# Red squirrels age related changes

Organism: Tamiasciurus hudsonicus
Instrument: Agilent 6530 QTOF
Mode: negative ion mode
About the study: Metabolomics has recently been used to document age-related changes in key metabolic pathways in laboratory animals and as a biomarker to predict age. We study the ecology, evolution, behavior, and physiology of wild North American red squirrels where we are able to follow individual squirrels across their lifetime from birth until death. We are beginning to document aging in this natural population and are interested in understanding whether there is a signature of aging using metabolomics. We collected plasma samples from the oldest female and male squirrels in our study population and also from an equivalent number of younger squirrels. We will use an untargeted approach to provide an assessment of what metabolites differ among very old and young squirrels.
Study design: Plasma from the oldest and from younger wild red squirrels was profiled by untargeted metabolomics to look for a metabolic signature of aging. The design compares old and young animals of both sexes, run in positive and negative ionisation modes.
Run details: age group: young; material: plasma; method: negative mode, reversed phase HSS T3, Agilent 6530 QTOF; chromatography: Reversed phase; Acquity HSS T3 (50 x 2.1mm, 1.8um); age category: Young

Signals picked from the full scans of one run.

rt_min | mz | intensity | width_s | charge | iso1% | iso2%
0.51 | 158.979 | 1.1e5 | 4 | 1 | 15 | 17
0.51 | 272.959 | 8.5e4 | 3 | 1 | 30 | 30
0.51 | 386.940 | 2.9e4 | 3 | 1 | 42 | 46
0.51 | 262.931 | 2.1e4 | 3 | 1 | 31 | 59
0.52 | 408.934 | 1.9e4 | 2 | - | - | -
0.52 | 476.921 | 1.3e4 | 2 | - | - | -
0.53 | 362.941 | 7.7e4 | 3 | 1 | 18 | 17
0.53 | 226.966 | 6.0e4 | 3 | 1 | 18 | 16
0.53 | 294.953 | 4.4e4 | 3 | 1 | 20 | 18
0.53 | 430.928 | 2.8e4 | 3 | 1 | 21 | 17
0.53 | 498.916 | 2.5e4 | 3 | 1 | 21 | -
0.54 | 566.903 | 2.3e4 | 2 | 1 | 26 | 21
0.54 | 634.891 | 1.9e4 | 2 | 1 | 25 | 20
0.54 | 702.878 | 1.5e4 | 2 | 1 | 26 | 25
0.55 | 248.961 | 1.7e5 | 3 | 1 | 5 | 2
0.55 | 316.948 | 1.6e5 | 3 | 1 | 5 | 3
0.55 | 384.936 | 1.1e5 | 3 | 1 | 7 | -
0.55 | 452.923 | 1.1e5 | 2 | 1 | 8 | 4
0.55 | 588.899 | 1.1e5 | 2 | 1 | 10 | 4
0.55 | 520.911 | 1.1e5 | 2 | 1 | 9 | 4
0.55 | 656.886 | 7.0e4 | 2 | - | - | -
0.55 | 724.874 | 5.8e4 | 2 | 1 | 13 | 5
0.55 | 792.861 | 4.6e4 | 2 | 1 | 14 | 5
0.55 | 860.848 | 3.3e4 | 2 | - | - | -
0.55 | 928.835 | 2.2e4 | 2 | 1 | 20 | 8
0.55 | 996.824 | 1.5e4 | 2 | - | - | -
0.56 | 112.986 | 3.0e5 | 3 | 1 | 2 | -
0.56 | 180.973 | 6.4e4 | 3 | 1 | 4 | -
0.56 | 322.904 | 1.7e4 | 2 | - | - | -
0.56 | 254.917 | 1.7e4 | 2 | - | - | -
0.56 | 390.892 | 1.6e4 | 2 | - | - | -
0.57 | 306.919 | 4.6e4 | 2 | - | - | -
0.57 | 238.932 | 4.1e4 | 2 | - | - | -
0.57 | 308.917 | 1.5e4 | 2 | - | - | -
0.57 | 240.929 | 1.3e4 | 2 | - | - | -
0.57 | 102.957 | 5.4e4 | 2 | - | - | -
0.57 | 286.861 | 3.0e4 | 3 | - | - | -
0.57 | 288.858 | 2.7e4 | 3 | - | - | -
0.57 | 228.903 | 2.4e4 | 2 | - | - | -
0.57 | 298.887 | 2.1e4 | 2 | - | - | -
0.57 | 104.954 | 1.6e4 | 2 | - | - | -
0.57 | 230.900 | 1.5e4 | 2 | - | - | -
0.57 | 354.849 | 1.3e4 | 2 | - | - | -
0.57 | 170.944 | 1.3e4 | 2 | - | - | -
0.58 | 92.928 | 4.8e4 | 3 | - | - | -
0.58 | 278.829 | 3.2e4 | 3 | - | - | -
0.58 | 94.925 | 3.1e4 | 3 | - | - | -
0.58 | 276.832 | 2.3e4 | 3 | - | - | -
0.58 | 280.826 | 1.5e4 | 3 | - | - | -
0.58 | 218.874 | 1.4e4 | 3 | - | - | -
0.58 | 220.870 | 1.3e4 | 3 | - | - | -
0.59 | 268.800 | 2.8e4 | 3 | - | - | -
0.59 | 270.797 | 1.8e4 | 3 | - | - | -
0.59 | 266.803 | 1.7e4 | 3 | - | - | -
0.59 | 152.883 | 1.4e4 | 3 | - | - | -
0.59 | 150.886 | 1.3e4 | 3 | - | - | -
0.63 | 145.021 | 1.0e5 | 2 | - | - | -
0.63 | 325.084 | 7.5e4 | 2 | 1 | 13 | -
0.63 | 154.020 | 1.3e4 | 2 | - | - | -
0.64 | 214.991 | 2.9e6 | 3 | 1 | 7 | 35
0.64 | 315.052 | 3.7e4 | 3 | - | - | -
0.64 | 218.999 | 3.3e4 | 3 | - | - | -
0.64 | 174.047 | 3.0e4 | 3 | 1 | 10 | -
0.64 | 268.758 | 2.2e4 | 3 | - | - | -
0.64 | 270.755 | 1.4e4 | 3 | - | - | -
0.64 | 266.761 | 1.4e4 | 3 | - | - | -
0.64 | 195.008 | 1.3e4 | 3 | - | - | -
0.65 | 134.990 | 3.0e5 | 3 | 1 | 5 | 1
0.65 | 150.846 | 1.8e4 | 5 | - | - | -
0.65 | 152.843 | 1.7e4 | 5 | - | - | -
0.65 | 210.799 | 1.6e4 | 3 | - | - | -
0.66 | 156.996 | 5.8e4 | 3 | - | - | -
0.66 | 192.973 | 1.7e4 | 2 | - | - | -
0.66 | 130.023 | 1.6e4 | 4 | - | - | -
0.67 | 274.062 | 1.4e4 | 4 | - | - | -
0.68 | 132.975 | 3.8e5 | 3 | 1 | 4 | -
0.68 | 377.045 | 1.6e5 | 3 | 1 | 13 | 32
0.68 | 264.015 | 3.0e4 | 3 | - | - | -
0.68 | 198.995 | 2.8e4 | 3 | - | - | -
0.68 | 435.006 | 2.2e4 | 4 | 1 | 15 | 65
0.68 | 114.966 | 1.9e4 | 3 | - | - | -
0.68 | 228.038 | 1.5e4 | 3 | - | - | -
0.68 | 425.041 | 1.4e4 | 4 | - | - | -
0.68 | 149.005 | 1.3e4 | 3 | - | - | -
0.68 | 541.103 | 1.3e4 | 3 | 1 | 21 | -
0.70 | 104.982 | 1.9e4 | 3 | - | - | -
0.70 | 143.990 | 1.6e4 | 3 | - | - | -
0.73 | 684.974 | 1.3e4 | 3 | - | - | -
0.73 | 619.026 | 1.6e5 | 2 | - | - | -
0.73 | 641.009 | 1.2e5 | 2 | 1 | 19 | 7
0.73 | 855.025 | 6.0e4 | 3 | 1 | 26 | 9
0.73 | 877.009 | 4.0e4 | 3 | 1 | 27 | 10
0.73 | 662.992 | 3.5e4 | 4 | 1 | 20 | 8
0.78 | 215.033 | 1.5e5 | 5 | 1 | 8 | 34
0.78 | 279.039 | 1.8e4 | 3 | 1 | 14 | 35
0.81 | 133.014 | 9.9e4 | 5 | 1 | 5 | -
0.82 | 146.983 | 6.1e4 | 8 | 1 | 4 | 32
0.83 | 269.088 | 6.3e4 | 7 | 1 | 12 | 3
0.83 | 126.999 | 1.9e4 | 5 | - | - | -
0.83 | 173.009 | 1.1e5 | 6 | 1 | 7 | -
0.83 | 201.039 | 9.8e4 | 5 | 1 | 7 | -
0.83 | 125.001 | 5.4e4 | 5 | - | - | -
0.84 | 89.025 | 1.1e6 | 4 | 1 | 3 | 1
0.84 | 179.056 | 8.7e4 | 4 | 1 | 8 | -
0.84 | 187.042 | 4.9e4 | 4 | 1 | 11 | -
0.84 | 240.050 | 4.8e4 | 4 | 1 | 13 | -
0.84 | 186.042 | 1.6e4 | 4 | - | - | -
0.85 | 128.036 | 5.9e5 | 4 | - | - | -
0.85 | 308.099 | 4.7e4 | 5 | 1 | 15 | 5
0.85 | 185.995 | 3.7e4 | 5 | - | - | -
0.85 | 257.078 | 2.8e4 | 3 | - | - | -
0.85 | 218.067 | 1.9e4 | 4 | - | - | -
0.87 | 164.012 | 1.6e4 | 5 | - | - | -
0.87 | 187.992 | 1.4e4 | 5 | - | - | -
0.88 | 372.105 | 1.4e4 | 6 | 1 | 22 | 15
0.93 | 145.014 | 9.0e4 | 5 | - | - | -
0.93 | 224.968 | 1.7e4 | 6 | - | - | -
0.93 | 243.062 | 2.2e4 | 5 | - | - | -
0.93 | 101.025 | 1.7e4 | 6 | 1 | 6 | -
0.94 | 205.035 | 3.1e4 | 5 | 1 | 10 | -
0.94 | 188.056 | 1.7e4 | 5 | - | - | -
0.95 | 189.040 | 9.1e4 | 5 | - | - | -
0.95 | 119.035 | 1.6e4 | 6 | 1 | 5 | -
0.96 | 115.003 | 6.8e4 | 4 | - | - | -
0.96 | 209.012 | 4.3e4 | 4 | 1 | 8 | -
0.96 | 137.035 | 1.8e4 | 10 | - | - | -
0.97 | 279.039 | 2.5e4 | 7 | - | - | -
0.98 | 151.026 | 3.6e4 | 5 | 1 | 8 | -
0.98 | 133.050 | 3.4e4 | 5 | 1 | 9 | -
0.98 | 163.060 | 1.8e4 | 4 | 1 | 8 | -
0.98 | 133.011 | 3.8e4 | 2 | - | - | -
0.99 | 88.990 | 7.3e5 | 3 | - | - | -
1.00 | 89.025 | 7.2e5 | 4 | 1 | 3 | 1
1.00 | 201.038 | 8.6e4 | 5 | 1 | 7 | -
1.00 | 179.056 | 5.6e4 | 4 | - | - | -
1.00 | 175.025 | 3.5e4 | 4 | - | - | -
1.00 | 187.042 | 2.7e4 | 3 | - | - | -
1.00 | 125.001 | 2.0e4 | 5 | - | - | -
1.00 | 225.061 | 1.5e4 | 10 | - | - | -
1.01 | 167.020 | 4.3e4 | 5 | 1 | 7 | -
1.01 | 147.028 | 1.7e4 | 3 | - | - | -
1.03 | 303.034 | 3.0e4 | 4 | 1 | 10 | -
1.04 | 191.019 | 1.4e6 | 5 | 1 | 7 | 2
1.04 | 111.008 | 3.3e4 | 5 | 1 | 7 | -
1.04 | 248.978 | 2.5e4 | 7 | - | - | -
1.05 | 405.029 | 1.6e5 | 3 | 1 | 13 | 4
1.05 | 619.037 | 3.4e4 | 3 | 1 | 19 | 9
1.05 | 427.010 | 3.3e4 | 4 | 1 | 14 | 5
1.05 | 641.019 | 2.0e4 | 4 | 1 | 22 | 9
1.06 | 310.968 | 2.2e4 | 5 | 1 | 8 | 8
1.08 | 331.028 | 3.1e4 | 3 | 1 | 12 | -
1.08 | 117.019 | 2.9e5 | 4 | 1 | 4 | -
1.08 | 73.030 | 1.9e4 | 4 | 1 | 4 | -
1.09 | 257.028 | 2.3e4 | 3 | 1 | 10 | -
1.09 | 174.978 | 1.7e4 | 4 | - | - | -
1.12 | 135.031 | 8.1e4 | 5 | 1 | 7 | -
1.12 | 171.008 | 1.4e4 | 4 | 1 | 10 | -
1.15 | 205.035 | 4.9e4 | 5 | 1 | 9 | -
1.18 | 137.035 | 2.1e4 | 7 | 1 | 10 | -
1.19 | 279.039 | 2.5e4 | 6 | - | - | -
1.23 | 128.035 | 1.6e5 | 5 | - | - | -
1.23 | 185.993 | 1.5e4 | 5 | - | - | -
1.23 | 372.104 | 1.3e4 | 5 | 1 | 19 | 6
1.28 | 115.003 | 1.5e4 | 5 | 1 | 5 | -
1.29 | 151.026 | 7.9e4 | 6 | 1 | 8 | 1
1.31 | 229.068 | 2.0e4 | 4 | 1 | 12 | -
1.32 | 103.040 | 5.8e4 | 4 | 1 | 5 | -
1.33 | 424.136 | 2.8e4 | 4 | 1 | 21 | -
1.33 | 383.122 | 2.0e4 | 5 | 1 | 20 | -
1.34 | 279.039 | 1.2e5 | 8 | 1 | 11 | 32
1.34 | 180.066 | 8.7e4 | 8 | 1 | 11 | -
1.35 | 117.019 | 1.6e5 | 4 | 1 | 5 | -
1.35 | 205.035 | 2.1e4 | 5 | 1 | 10 | -
1.38 | 161.045 | 6.9e4 | 4 | 1 | 7 | 2
1.38 | 289.067 | 1.5e4 | 5 | 1 | 14 | -
1.39 | 243.060 | 2.2e4 | 7 | - | - | -
1.40 | 611.145 | 1.7e4 | 4 | 1 | 28 | 15
1.41 | 189.040 | 3.0e4 | 5 | - | - | -
1.48 | 207.087 | 8.8e4 | 4 | 1 | 10 | -
1.53 | 215.035 | 3.6e4 | 14 | - | - | -
1.53 | 160.998 | 1.4e4 | 13 | - | - | -
1.54 | 103.040 | 6.5e4 | 5 | 1 | 5 | 1
1.54 | 117.019 | 2.9e4 | 5 | 1 | 5 | -
1.55 | 229.069 | 2.5e4 | 5 | 1 | 13 | -
1.55 | 171.027 | 1.9e4 | 13 | - | - | -
1.62 | 130.087 | 1.0e5 | 11 | 1 | 7 | 1
1.62 | 263.044 | 2.4e4 | 17 | 1 | 16 | 34
1.62 | 198.074 | 1.6e4 | 6 | - | - | -
1.63 | 205.035 | 3.4e4 | 6 | 1 | 9 | -
1.63 | 129.019 | 1.7e4 | 5 | 1 | 10 | -
1.63 | 147.065 | 1.3e4 | 5 | - | - | -
1.71 | 203.056 | 1.6e4 | 4 | - | - | -
1.72 | 129.060 | 6.2e4 | 10 | - | - | -
1.79 | 142.050 | 6.0e4 | 4 | 1 | 9 | -
1.79 | 410.132 | 1.8e4 | 4 | 1 | 21 | -
1.82 | 207.086 | 1.6e4 | 4 | 1 | 10 | -
1.83 | 103.040 | 1.3e4 | 4 | 1 | 6 | -
1.83 | 371.121 | 2.0e4 | 4 | 1 | 20 | 5
1.88 | 267.074 | 5.7e5 | 7 | 1 | 11 | 2
1.88 | 535.155 | 2.0e5 | 4 | 1 | 24 | 5
1.88 | 303.050 | 1.1e5 | 7 | 1 | 12 | 33
1.88 | 557.137 | 4.1e4 | 5 | 1 | 28 | 8
1.88 | 335.061 | 2.8e4 | 13 | 1 | 16 | 3
1.88 | 825.217 | 1.5e4 | 4 | 1 | 43 | 13
1.88 | 365.035 | 1.8e4 | 5 | - | - | -
1.88 | 325.032 | 1.6e4 | 23 | - | - | -
2.22 | 142.050 | 3.0e4 | 4 | 1 | 8 | 2
2.23 | 207.076 | 1.4e4 | 9 | 1 | 17 | -
2.25 | 216.981 | 2.0e4 | 6 | 1 | 9 | 8
2.28 | 167.047 | 4.5e4 | 10 | 1 | 6 | 2
2.28 | 131.034 | 2.7e4 | 7 | 1 | 6 | -
2.29 | 115.040 | 1.3e5 | 14 | 1 | 6 | -
2.50 | 136.991 | 1.9e4 | 3 | - | - | -
2.52 | 232.059 | 3.2e4 | 9 | - | - | -
2.56 | 164.072 | 3.7e5 | 8 | 1 | 10 | 1
2.57 | 188.986 | 7.4e5 | 8 | 1 | 7 | 5
2.57 | 351.132 | 2.0e4 | 7 | 1 | 24 | -
2.60 | 117.056 | 1.7e4 | 6 | 1 | 7 | -
2.61 | 400.962 | 1.8e4 | 5 | 1 | 13 | 14
2.63 | 144.066 | 1.3e4 | 15 | - | - | -
2.69 | 131.035 | 1.8e4 | 4 | 1 | 6 | -
2.81 | 112.986 | 1.3e4 | 60 | - | - | -
2.90 | 461.094 | 9.4e4 | 7 | 1 | 19 | 5
2.90 | 483.075 | 1.4e4 | 7 | 1 | 22 | 6
2.99 | 117.056 | 2.4e4 | 15 | - | - | -
3.14 | 172.991 | 2.2e5 | 6 | 1 | 7 | 5
3.19 | 145.050 | 3.5e4 | 10 | 1 | 7 | -
3.39 | 218.103 | 1.1e5 | 5 | 1 | 10 | 2
3.60 | 461.094 | 6.9e4 | 4 | 1 | 20 | 6
3.62 | 117.056 | 2.0e5 | 13 | 1 | 6 | -
3.62 | 253.119 | 2.5e4 | 4 | 1 | 15 | -
3.66 | 429.155 | 7.3e4 | 7 | 1 | 24 | 33
3.66 | 239.059 | 4.9e4 | 7 | 1 | 14 | 45
3.67 | 203.082 | 8.1e5 | 6 | 1 | 12 | 16
3.67 | 407.173 | 3.4e5 | 5 | 1 | 26 | 34
3.69 | 145.050 | 4.5e4 | 4 | 1 | 7 | 1
3.69 | 261.040 | 1.8e4 | 10 | 1 | 14 | 48
3.69 | 322.006 | 2.7e4 | 5 | - | - | -
3.69 | 295.046 | 1.3e4 | 6 | 1 | 15 | -
3.70 | 271.070 | 2.0e4 | 11 | - | - | -
3.84 | 258.992 | 1.3e4 | 14 | 1 | 11 | -
3.93 | 181.050 | 6.0e4 | 5 | 1 | 10 | 2
3.99 | 203.002 | 4.9e4 | 5 | 1 | 8 | 7
4.06 | 307.044 | 3.4e4 | 19 | - | - | -
4.09 | 571.132 | 8.9e5 | 6 | 1 | 26 | 6
4.09 | 593.113 | 8.2e4 | 13 | 1 | 27 | 10
4.10 | 285.062 | 1.1e6 | 16 | 1 | 13 | 2
4.10 | 901.162 | 1.3e4 | 11 | 1 | 39 | 18
4.24 | 242.996 | 3.7e4 | 13 | 1 | 11 | 6
4.28 | 247.028 | 2.1e4 | 7 | - | - | -
4.35 | 269.066 | 1.2e5 | 13 | 1 | 13 | 2
4.45 | 281.101 | 1.3e4 | 7 | 1 | 15 | -
4.46 | 129.056 | 5.4e5 | 8 | 1 | 6 | 1
4.47 | 197.043 | 1.8e4 | 10 | 1 | 9 | -
4.86 | 242.997 | 3.0e4 | 18 | - | - | -
4.87 | 129.056 | 6.3e5 | 8 | 1 | 6 | 1
4.88 | 330.096 | 2.6e4 | 8 | 1 | 17 | 3
4.92 | 178.051 | 7.8e5 | 9 | 1 | 10 | 1
4.92 | 357.109 | 6.3e4 | 7 | 1 | 22 | 4
4.92 | 338.892 | 2.2e4 | 8 | 1 | 13 | 90
4.92 | 214.027 | 1.9e4 | 9 | 1 | 13 | 33
4.93 | 379.091 | 3.6e4 | 8 | 1 | 18 | 4
4.93 | 246.038 | 1.7e4 | 11 | 1 | 13 | -
5.13 | 165.019 | 2.2e4 | 11 | 1 | 10 | -
5.18 | 137.024 | 2.1e4 | 6 | 1 | 10 | -
5.46 | 137.037 | 1.8e4 | 10 | 1 | 9 | -
5.46 | 205.025 | 1.3e4 | 10 | 1 | 10 | -
5.65 | 131.071 | 8.3e4 | 9 | 1 | 8 | 1
5.66 | 467.133 | 1.7e4 | 5 | 1 | 21 | 36
5.76 | 192.066 | 4.7e4 | 6 | 1 | 12 | -
5.76 | 299.077 | 4.0e4 | 9 | 1 | 13 | 3
5.77 | 212.979 | 8.6e4 | 6 | 1 | 4 | -
5.77 | 168.989 | 5.4e4 | 7 | 1 | 4 | -
5.85 | 250.071 | 1.6e4 | 12 | 1 | 15 | -
5.90 | 165.019 | 1.9e4 | 5 | 1 | 9 | -
6.30 | 131.071 | 4.3e4 | 10 | 1 | 8 | -
6.39 | 299.077 | 2.1e4 | 11 | 1 | 16 | -
6.44 | 231.077 | 1.5e4 | 6 | 1 | 15 | -
6.50 | 361.133 | 1.8e4 | 6 | 1 | 22 | 6
6.55 | 131.071 | 5.5e4 | 10 | 1 | 7 | -
6.65 | 165.055 | 9.4e4 | 8 | 1 | 11 | 1
6.74 | 345.134 | 2.4e4 | 9 | 1 | 23 | 4
6.82 | 283.082 | 2.2e4 | 7 | 1 | 16 | -
7.17 | 199.007 | 1.5e4 | 6 | - | - | -
7.21 | 165.055 | 3.8e4 | 8 | 1 | 11 | -
7.32 | 172.098 | 4.2e4 | 6 | 1 | 10 | 1
7.55 | 345.135 | 6.4e4 | 8 | 1 | 21 | 4
7.55 | 204.066 | 2.0e4 | 8 | 1 | 16 | 2
7.77 | 112.986 | 1.5e4 | 220 | - | - | -
7.86 | 206.082 | 5.4e4 | 6 | 1 | 14 | 2
8.00 | 295.082 | 5.6e4 | 6 | 1 | 15 | 3
8.09 | 245.093 | 5.2e4 | 6 | 1 | 16 | 2
8.39 | 575.199 | 1.3e4 | 5 | 1 | 29 | 8
8.40 | 137.024 | 3.6e4 | 11 | 1 | 10 | -
8.45 | 173.081 | 3.2e4 | 5 | 1 | 9 | 3
8.66 | 691.278 | 2.3e6 | 4 | 1 | 44 | 12
8.66 | 345.135 | 1.5e6 | 7 | 1 | 21 | 3
8.66 | 713.260 | 2.1e5 | 6 | 1 | 42 | 10
8.66 | 691.500 | 1.7e5 | 3 | - | - | -
8.66 | 381.112 | 1.3e5 | 8 | 1 | 20 | 33
8.68 | 505.976 | 1.3e4 | 7 | - | - | -
8.68 | 507.974 | 1.3e4 | 7 | - | - | -
8.71 | 413.122 | 3.8e4 | 10 | 1 | 21 | 5
8.76 | 204.066 | 1.3e4 | 5 | 1 | 13 | -
8.80 | 311.093 | 7.6e4 | 6 | 1 | 19 | 3
9.06 | 347.151 | 2.4e5 | 5 | 1 | 20 | 3
9.06 | 695.308 | 3.7e4 | 4 | 1 | 43 | 11
9.06 | 383.127 | 3.0e4 | 5 | 1 | 21 | 34
9.06 | 415.138 | 1.9e4 | 6 | 1 | 24 | 5
9.16 | 119.037 | 1.8e4 | 2 | - | - | -
9.31 | 119.036 | 3.4e4 | 3 | 1 | 7 | -
9.46 | 119.036 | 2.8e4 | 2 | - | - | -
9.56 | 309.077 | 1.3e4 | 7 | 1 | 19 | 6
10.03 | 477.177 | 2.1e4 | 5 | 1 | 28 | 6
10.65 | 179.035 | 4.6e4 | 7 | 1 | 10 | 2
10.70 | 473.146 | 4.5e4 | 5 | 1 | 26 | 6
10.76 | 525.235 | 1.5e4 | 5 | 1 | 31 | 8
10.92 | 209.079 | 1.8e4 | 8 | 1 | 9 | 2
10.93 | 187.098 | 2.0e5 | 7 | 1 | 10 | 1
11.43 | 345.155 | 1.8e4 | 7 | 1 | 18 | -
11.65 | 525.235 | 1.9e4 | 6 | 1 | 29 | -
11.65 | 829.305 | 1.5e4 | 6 | 2 | 86 | -
11.68 | 345.156 | 2.3e4 | 7 | 1 | 20 | 4
11.78 | 259.061 | 1.6e4 | 5 | 1 | 17 | 4
11.92 | 159.102 | 2.6e4 | 5 | 1 | 8 | -
11.93 | 345.156 | 1.3e4 | 6 | 1 | 19 | -
12.07 | 389.124 | 3.4e4 | 5 | 1 | 21 | 4
12.25 | 157.087 | 6.1e4 | 9 | 1 | 9 | 1
12.26 | 427.161 | 1.5e4 | 5 | 1 | 27 | -
12.27 | 527.250 | 3.6e4 | 5 | 1 | 27 | 6
12.62 | 345.156 | 2.9e5 | 5 | 1 | 17 | 3
12.62 | 413.143 | 1.8e4 | 6 | 1 | 21 | -
12.78 | 507.224 | 2.1e4 | 5 | 1 | 31 | -
12.86 | 511.255 | 1.6e4 | 5 | 1 | 30 | 6
12.93 | 345.156 | 1.5e4 | 6 | - | - | -
13.11 | 511.255 | 2.9e4 | 5 | 1 | 29 | 7
13.17 | 201.113 | 2.2e4 | 5 | 1 | 11 | 2
13.18 | 385.187 | 2.9e4 | 5 | 1 | 22 | 6
13.20 | 537.234 | 1.6e4 | 5 | 1 | 30 | 10
13.28 | 159.103 | 1.3e5 | 6 | 1 | 8 | 1
13.56 | 411.239 | 2.1e4 | 6 | 1 | 27 | -
13.56 | 401.210 | 1.4e4 | 5 | 1 | 27 | 39
13.59 | 395.163 | 3.0e4 | 5 | 1 | 25 | 32
13.59 | 405.192 | 2.0e4 | 5 | 1 | 23 | -
13.73 | 185.118 | 2.8e4 | 5 | 1 | 11 | -
13.98 | 509.239 | 1.5e4 | 5 | 1 | 33 | -
14.03 | 407.209 | 2.8e5 | 5 | 1 | 24 | 8
14.03 | 397.179 | 1.3e5 | 5 | 1 | 21 | 36
14.12 | 493.244 | 1.4e4 | 5 | 1 | 28 | 8
14.29 | 359.171 | 2.9e4 | 5 | 1 | 20 | 4
14.49 | 514.285 | 4.3e4 | 7 | - | - | -
14.49 | 515.287 | 2.7e4 | 6 | 1 | 30 | 7
14.68 | 451.197 | 1.5e4 | 5 | 1 | 26 | 8
14.84 | 511.256 | 2.8e4 | 5 | 1 | 31 | 10
15.03 | 511.255 | 2.3e4 | 6 | 1 | 32 | -
15.05 | 383.114 | 2.4e4 | 5 | 1 | 21 | 5
15.09 | 215.129 | 2.6e4 | 5 | 1 | 12 | -
15.49 | 453.213 | 2.1e4 | 5 | 1 | 26 | 6
15.60 | 391.212 | 1.4e4 | 5 | 1 | 26 | 5
15.61 | 185.118 | 1.7e4 | 5 | 1 | 11 | -
15.75 | 453.213 | 1.5e4 | 5 | 1 | 28 | 8
15.75 | 441.177 | 1.3e4 | 5 | 1 | 26 | 9
15.77 | 514.285 | 2.4e4 | 8 | 1 | 30 | 11
15.81 | 291.066 | 3.6e4 | 7 | 1 | 21 | 4
15.95 | 453.214 | 3.2e4 | 5 | 1 | 29 | 6
15.99 | 242.176 | 1.3e4 | 5 | 1 | 17 | -
16.04 | 307.062 | 1.2e5 | 27 | 1 | 19 | -
16.04 | 185.118 | 1.2e5 | 5 | 1 | 11 | -
16.08 | 469.209 | 4.8e4 | 5 | 1 | 27 | 6
16.15 | 545.203 | 2.3e4 | 5 | 1 | 30 | 9
16.18 | 512.267 | 2.1e4 | 8 | 1 | 32 | -
16.19 | 511.256 | 2.0e4 | 5 | - | - | -
16.21 | 427.197 | 1.6e4 | 6 | 1 | 23 | 19
16.35 | 491.302 | 2.4e4 | 5 | 1 | 33 | 7
16.39 | 549.235 | 1.8e5 | 5 | 1 | 30 | 7
16.39 | 571.216 | 1.8e4 | 5 | 1 | 34 | 8
16.50 | 455.230 | 4.7e5 | 5 | 1 | 23 | 4
16.50 | 911.464 | 3.1e4 | 4 | 1 | 52 | 16
16.50 | 535.255 | 3.1e4 | 5 | 1 | 31 | 8
16.50 | 523.217 | 2.2e4 | 6 | 1 | 28 | 8
16.53 | 187.134 | 1.6e4 | 5 | 1 | 12 | -
16.60 | 530.279 | 1.3e4 | 8 | 1 | 33 | 12
16.61 | 427.196 | 1.3e4 | 5 | 1 | 23 | 9
16.84 | 547.219 | 3.5e4 | 5 | 1 | 31 | 9
16.91 | 455.229 | 5.0e4 | 5 | 1 | 27 | 6
16.94 | 329.233 | 2.4e4 | 5 | 1 | 20 | -
16.99 | 343.177 | 2.7e5 | 5 | 1 | 19 | 3
16.99 | 411.164 | 1.6e4 | 6 | 1 | 23 | -
17.04 | 329.176 | 1.4e4 | 5 | 1 | 23 | 16
17.09 | 498.290 | 1.7e4 | 9 | 1 | 31 | 11
17.12 | 185.118 | 1.4e4 | 9 | 1 | 12 | -
17.14 | 493.244 | 1.5e4 | 5 | 1 | 28 | -
17.20 | 329.233 | 1.9e4 | 7 | - | - | -
17.30 | 319.176 | 2.4e4 | 6 | 1 | 16 | 5
17.30 | 512.268 | 1.8e4 | 9 | 1 | 40 | -
17.50 | 187.134 | 2.1e5 | 5 | 1 | 10 | 1
17.50 | 255.121 | 1.4e4 | 6 | 1 | 13 | -
17.54 | 194.082 | 5.2e4 | 6 | 1 | 12 | 2
17.55 | 287.222 | 1.3e4 | 4 | 1 | 17 | -
17.58 | 293.176 | 3.3e4 | 5 | 1 | 19 | 3
